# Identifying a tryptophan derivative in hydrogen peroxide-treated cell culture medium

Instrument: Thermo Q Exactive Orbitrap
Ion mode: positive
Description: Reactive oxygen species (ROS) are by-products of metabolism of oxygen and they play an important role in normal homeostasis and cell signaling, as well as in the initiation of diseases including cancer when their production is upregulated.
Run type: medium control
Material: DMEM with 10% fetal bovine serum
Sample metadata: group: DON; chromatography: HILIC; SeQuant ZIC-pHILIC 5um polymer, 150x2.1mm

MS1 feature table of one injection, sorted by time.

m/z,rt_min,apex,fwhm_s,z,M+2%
385.1528,10.80,2.7e5,8,-,-
84.0449,10.80,2.5e5,11,-,-
288.0858,10.80,2.4e5,12,-,-
123.0553,10.80,1.9e5,14,-,-
414.0635,10.80,1.7e5,8,-,-
439.0636,10.80,1.7e5,8,-,-
125.1015,10.80,1.5e5,11,-,-
550.1311,10.80,1.5e5,8,-,-
98.0604,10.80,1.2e5,13,-,-
144.0653,10.80,1.1e5,22,-,-
263.1454,10.80,1.0e5,5,-,-
145.0493,10.80,7.9e4,27,-,-
97.0764,10.80,7.8e4,15,-,-
124.0395,10.80,7.4e4,33,-,-
84.0570,10.80,7.3e4,10,-,-
180.0861,10.82,4.2e5,43,-,-
124.0727,10.82,4.0e5,10,-,-
142.0473,10.82,3.0e5,8,-,-
121.0626,10.82,1.9e5,10,-,-
204.0552,10.82,1.7e5,20,-,-
130.1339,10.82,1.4e5,11,-,-
102.0366,10.82,1.4e5,9,-,-
186.0754,10.82,1.4e5,10,-,-
119.9939,10.82,1.2e5,19,-,-
322.1096,10.82,9.7e4,6,-,-
233.0624,10.82,9.3e4,8,-,-
407.0746,10.82,9.1e4,8,-,-
212.1503,10.82,9.0e4,10,-,-
600.2818,10.82,7.5e4,10,-,-
488.1771,10.82,5.3e4,8,-,-
391.1004,10.85,3.8e5,20,-,-
244.0784,10.85,3.7e5,20,-,-
300.1278,10.85,1.1e5,8,-,-
202.0679,10.85,9.2e4,8,-,-
198.0423,10.85,8.8e4,6,-,-
130.0898,10.85,7.9e4,8,-,-
193.0942,10.85,6.6e4,14,-,-
129.0660,10.87,3.1e5,10,-,-
219.0258,10.87,1.3e5,19,-,-
217.1287,10.87,8.7e4,11,-,-
133.0605,10.87,7.1e4,6,-,-
146.1648,10.87,6.8e4,11,-,-
124.0411,10.87,5.0e4,14,-,-
88.1126,10.87,4.4e4,6,-,-
383.1146,10.90,4.3e5,19,-,-
84.0580,10.90,3.9e5,10,-,-
291.6388,10.90,1.7e5,21,-,-
212.0385,10.90,1.2e5,20,-,-
80.9484,10.90,1.0e5,11,-,-
130.0361,10.90,9.6e4,10,-,-
385.0023,10.90,8.4e4,17,-,-
131.0811,10.90,5.2e4,17,-,-
162.1274,10.90,4.8e4,12,-,-
168.0764,10.90,4.7e4,14,-,-
210.9971,10.90,4.5e4,8,-,-
182.0805,10.90,4.1e4,12,-,-
215.0936,10.90,3.8e4,12,-,-
177.0877,10.90,3.7e4,11,-,-
378.1148,10.93,2.8e5,13,1,-
230.0949,10.93,2.3e5,16,-,-
116.0708,10.93,9.4e4,27,-,-
400.0965,10.93,7.0e4,9,-,-
102.0916,10.93,5.2e4,27,-,-
174.0868,10.93,4.2e4,16,-,-
271.1141,10.93,3.7e4,9,-,-
167.0334,10.95,2.0e5,12,-,-
135.0884,10.95,9.9e4,11,-,-
294.1536,10.95,9.7e4,24,-,-
190.0493,10.95,8.7e4,11,-,-
122.0844,10.95,7.5e4,29,-,-
270.1173,10.95,7.0e4,9,-,-
179.0613,10.95,6.6e4,14,-,-
274.1241,10.95,6.5e4,9,-,-
276.0470,10.95,6.0e4,11,-,-
234.0531,10.95,4.9e4,11,-,-
243.0644,10.95,4.1e4,10,-,-
87.0525,10.95,4.1e4,7,-,-
124.1001,10.95,3.8e4,8,-,-
156.1105,10.98,4.6e5,9,-,-
165.1247,10.98,4.3e5,9,-,-
263.0768,10.98,1.3e5,14,-,-
100.1124,10.98,6.3e4,27,-,-
194.0320,10.98,6.0e4,10,-,-
91.0678,10.98,5.5e4,11,-,-
259.5722,10.98,5.3e4,11,-,-
163.0870,10.98,4.8e4,6,-,-
165.0478,11.00,4.9e5,9,-,-
93.0452,11.00,2.5e5,14,-,-
117.0760,11.00,2.3e5,14,-,-
241.0949,11.00,2.0e5,15,-,-
100.0560,11.00,1.5e5,14,-,-
110.0922,11.00,1.5e5,9,-,-
110.0503,11.00,1.5e5,12,-,-
118.1023,11.00,1.3e5,9,-,-
118.0557,11.00,1.3e5,14,-,-
239.0882,11.00,1.2e5,15,-,-
155.9697,11.00,1.1e5,15,-,-
164.9716,11.00,1.1e5,14,-,-
166.0940,11.00,9.8e4,12,-,-
200.0659,11.00,8.0e4,16,-,-
